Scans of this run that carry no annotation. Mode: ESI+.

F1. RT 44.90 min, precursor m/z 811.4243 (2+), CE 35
strong (>30%): 736.761 680.226
medium (5-30%): 1222.494 1166.494 1165.584 1164.767 1066.454 793.692 788.533 737.481 728.060 722.798 680.992 666.211
weak (<5%): 1223.517 1221.539 1065.379 995.407 802.062 723.486 666.974

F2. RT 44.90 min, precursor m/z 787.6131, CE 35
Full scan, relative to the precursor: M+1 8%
strong (>30%): 769.464 755.136 646.105 614.520 602.530 554.857 553.520 533.214 524.288 523.229 522.061 506.678 505.448 504.288 445.428
medium (5-30%): 758.568 655.598 652.792 625.584 603.550 531.183 502.549

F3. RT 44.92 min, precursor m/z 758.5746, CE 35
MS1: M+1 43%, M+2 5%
strong (>30%): 678.947 617.524 520.373 502.353 496.286 478.409 421.209
medium (5-30%): 740.240 714.332 660.061 654.372 575.629 573.369 500.333 492.206 445.207 423.160
weak (<5%): 603.639

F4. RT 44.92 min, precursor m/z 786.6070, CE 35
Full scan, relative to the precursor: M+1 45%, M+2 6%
strong (>30%): 645.468 554.010 522.327 504.295
medium (5-30%): 768.227 759.279 754.234 716.476 701.507 693.074 691.041 627.505 623.945 604.602 601.519 588.328 546.246 524.706 524.093 502.256 489.386 478.254

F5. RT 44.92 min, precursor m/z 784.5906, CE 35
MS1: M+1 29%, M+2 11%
strong (>30%): 643.437
medium (5-30%): 766.199 723.291 686.579 604.118 599.502 522.277 504.486 503.714 502.519 488.135
weak (<5%): 741.586 702.161 671.410 666.396 644.631 601.480 553.411 520.518 490.289 387.247 277.279

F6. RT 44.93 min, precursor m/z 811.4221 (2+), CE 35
strong (>30%): 736.944 680.241
medium (5-30%): 1222.509 1166.520 1165.538 1164.645 1066.420 793.389 788.543 737.897 722.961 680.999 666.233
weak (<5%): 1221.507 1065.507 995.300 801.980 794.048 728.278 666.852

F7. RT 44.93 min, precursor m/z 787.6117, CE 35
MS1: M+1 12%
strong (>30%): 769.442 768.588 686.656 646.341 602.180 558.733 523.216 505.531 504.343
medium (5-30%): 755.249 743.977 740.684 739.419 737.281 702.524 675.295 659.266 628.324 614.184 554.691 536.616 522.420

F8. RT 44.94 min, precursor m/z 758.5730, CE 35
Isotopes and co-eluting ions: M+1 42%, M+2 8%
strong (>30%): 629.848 573.468 503.294 502.446 496.413 478.522
medium (5-30%): 644.855 619.416 617.496 616.796 609.011 605.341 596.489 595.660 575.449 500.062 472.199 419.303 392.180 366.244 319.308

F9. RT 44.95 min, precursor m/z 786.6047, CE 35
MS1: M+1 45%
strong (>30%): 754.340 645.393 601.424 554.456 553.698 504.349
medium (5-30%): 768.420 750.740 654.238 624.363 613.039 606.673 603.535 602.037 575.420 524.393 522.381 506.246 503.722 502.386 389.321 344.369

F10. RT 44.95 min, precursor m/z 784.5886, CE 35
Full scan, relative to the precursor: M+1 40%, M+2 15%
strong (>30%): 643.362 502.566
medium (5-30%): 766.229 748.597 723.440 682.571 671.135 668.701 648.914 599.624 532.395 522.344 521.223 520.471 515.363 504.329 458.780 387.214 377.939 319.379
weak (<5%): 524.868 446.407

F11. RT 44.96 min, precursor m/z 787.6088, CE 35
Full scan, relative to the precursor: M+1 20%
strong (>30%): 769.514 741.500 670.265 646.455 602.463 555.409 554.088 523.072 505.438 502.530 352.104
medium (5-30%): 730.799 723.567 649.769 645.518 600.974 597.599 549.158 524.119 501.903 498.760 485.170

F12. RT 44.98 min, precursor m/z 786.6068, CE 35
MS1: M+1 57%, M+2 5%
strong (>30%): 768.579 645.545 601.438 553.826 504.455
medium (5-30%): 767.960 754.041 725.189 690.449 686.658 668.392 603.282 575.415 554.625 522.600 508.349 506.555 505.609 502.492 478.473 469.863 371.280

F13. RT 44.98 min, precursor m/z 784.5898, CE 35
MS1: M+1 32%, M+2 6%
strong (>30%): 766.531 643.337
medium (5-30%): 715.794 599.349 522.418 504.112 502.436
weak (<5%): 737.249 725.367 652.222 575.675 554.270 529.481 520.520 504.929 447.191 379.229 320.284

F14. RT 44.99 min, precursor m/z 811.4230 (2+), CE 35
strong (>30%): 737.465 736.778 680.239
medium (5-30%): 1222.540 1166.502 1165.557 1164.488 1066.519 995.527 793.653 789.163 788.449 728.048 722.825 681.010 666.237
weak (<5%): 1223.546 1065.499 801.801 723.625 666.959

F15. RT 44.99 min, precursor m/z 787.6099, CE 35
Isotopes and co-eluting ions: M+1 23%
strong (>30%): 769.331 755.271 645.988 625.272 554.983 554.049 553.395 523.461 522.358 507.338 505.553 503.552 502.114
medium (5-30%): 736.615 731.968 702.696 648.086 646.641 602.634 597.124 581.222 474.826

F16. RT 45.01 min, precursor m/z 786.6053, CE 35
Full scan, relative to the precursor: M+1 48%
strong (>30%): 768.369 645.500 553.585
medium (5-30%): 754.202 750.669 740.643 706.220 601.463 548.981 522.385 504.327 502.083 310.288
weak (<5%): 705.288 703.386 687.279 676.866 599.542 524.490 506.509

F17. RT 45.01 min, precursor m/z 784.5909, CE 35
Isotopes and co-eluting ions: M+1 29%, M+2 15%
strong (>30%): 766.485 643.507
medium (5-30%): 738.345 723.557 686.052 642.871 625.280 599.582 522.330 520.467 504.539 502.363 430.353 387.367
weak (<5%): 644.232 601.579 505.494 490.488 371.406

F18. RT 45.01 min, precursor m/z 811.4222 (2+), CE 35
strong (>30%): 737.551 736.786 680.283
medium (5-30%): 1222.521 1166.614 1165.526 1164.474 1066.423 1065.443 793.626 788.512 728.218 723.546 722.809 680.969 666.273
weak (<5%): 1221.579 995.472 802.056 667.043 308.210

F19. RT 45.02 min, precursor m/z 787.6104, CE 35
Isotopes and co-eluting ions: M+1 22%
strong (>30%): 778.193 646.364 554.448 553.488 522.223 504.360 465.890
medium (5-30%): 774.967 769.563 755.522 754.889 751.281 729.383 701.163 625.333 614.363 609.068 602.676 575.556 523.321 502.538 251.262

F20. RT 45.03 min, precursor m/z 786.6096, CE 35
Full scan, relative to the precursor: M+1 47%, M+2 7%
strong (>30%): 645.455 601.486 553.992
medium (5-30%): 768.281 754.342 730.138 700.819 670.446 668.426 654.831 644.448 624.257 613.440 547.171 530.652 524.560 523.591 522.429 506.283 504.504 502.515 258.250

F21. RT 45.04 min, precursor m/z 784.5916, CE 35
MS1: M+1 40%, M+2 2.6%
strong (>30%): 766.508 643.445
medium (5-30%): 625.252 599.566 520.365 504.363 502.457
weak (<5%): 753.019 748.489 730.556 666.713 553.238 387.654 349.354

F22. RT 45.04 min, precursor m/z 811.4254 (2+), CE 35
strong (>30%): 736.703 680.181
medium (5-30%): 1222.505 1166.526 1165.515 1164.479 1066.445 793.599 788.978 788.253 737.439 728.023 722.731 680.997 666.178
weak (<5%): 1221.519 1065.437 995.399 801.810 723.547 666.951

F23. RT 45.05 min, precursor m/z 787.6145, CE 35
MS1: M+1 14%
strong (>30%): 751.378 646.344 602.594 555.340 554.246 523.482 522.479 505.588 504.277
medium (5-30%): 771.630 770.616 755.204 707.673 703.391 698.481 689.617 651.608 646.992 626.277 625.647 614.614 559.530

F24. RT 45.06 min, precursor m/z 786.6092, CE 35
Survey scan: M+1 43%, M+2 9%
strong (>30%): 553.748
medium (5-30%): 768.434 746.803 686.438 668.287 645.350 644.177 643.435 627.252 601.227 554.508 549.117 522.316 506.442 504.322 503.386 439.099
weak (<5%): 674.458 657.912 640.148 617.132 613.468

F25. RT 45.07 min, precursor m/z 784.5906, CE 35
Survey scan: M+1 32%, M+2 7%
strong (>30%): 643.490
medium (5-30%): 766.511 748.464 723.128 625.374 599.349 553.688 520.453 504.589 502.522
weak (<5%): 522.245 508.544

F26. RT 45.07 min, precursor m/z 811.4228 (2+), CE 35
strong (>30%): 736.925 680.566
medium (5-30%): 1222.552 1166.532 1165.504 1164.445 794.021 793.397 788.503 722.931 679.955 666.979 666.207
weak (<5%): 1221.408 1066.459 1065.453 802.060 737.867 728.077

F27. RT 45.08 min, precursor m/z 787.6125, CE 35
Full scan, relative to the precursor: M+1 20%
strong (>30%): 769.235 751.218 646.679 525.463 523.429 522.380 505.322 504.394 492.984
medium (5-30%): 745.251 741.622 730.300 715.612 687.022 645.827 614.726 602.873 602.085 599.532 589.314 503.474 454.708

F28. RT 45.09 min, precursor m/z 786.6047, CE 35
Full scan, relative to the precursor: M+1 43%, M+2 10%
strong (>30%): 768.291 645.489 553.821 504.392 502.374
medium (5-30%): 753.758 687.667 672.985 667.589 638.273 601.382 554.702 522.435 521.731 520.504 503.511 489.292 478.266 457.281 347.190 320.359 277.139

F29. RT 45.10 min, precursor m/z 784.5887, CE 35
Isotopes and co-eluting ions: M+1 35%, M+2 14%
strong (>30%): 643.344
medium (5-30%): 766.293 723.349 643.974 504.369 502.493 387.380
weak (<5%): 686.251 445.428 431.028

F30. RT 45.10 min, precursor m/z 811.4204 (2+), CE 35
strong (>30%): 737.060 736.436 680.227
medium (5-30%): 1222.556 1166.536 1165.527 1164.531 1066.438 793.941 793.266 788.566 787.928 728.022 722.820 681.005 666.266
weak (<5%): 1221.602 1065.359 995.502 801.825 723.477 667.031

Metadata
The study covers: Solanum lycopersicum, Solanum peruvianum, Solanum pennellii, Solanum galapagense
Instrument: LTQ-FT (Thermo Fisher Scientific)
Sample: tissue: fruit; cultivar: Micro-Tom; organism: Solanum lycopersicum
Project: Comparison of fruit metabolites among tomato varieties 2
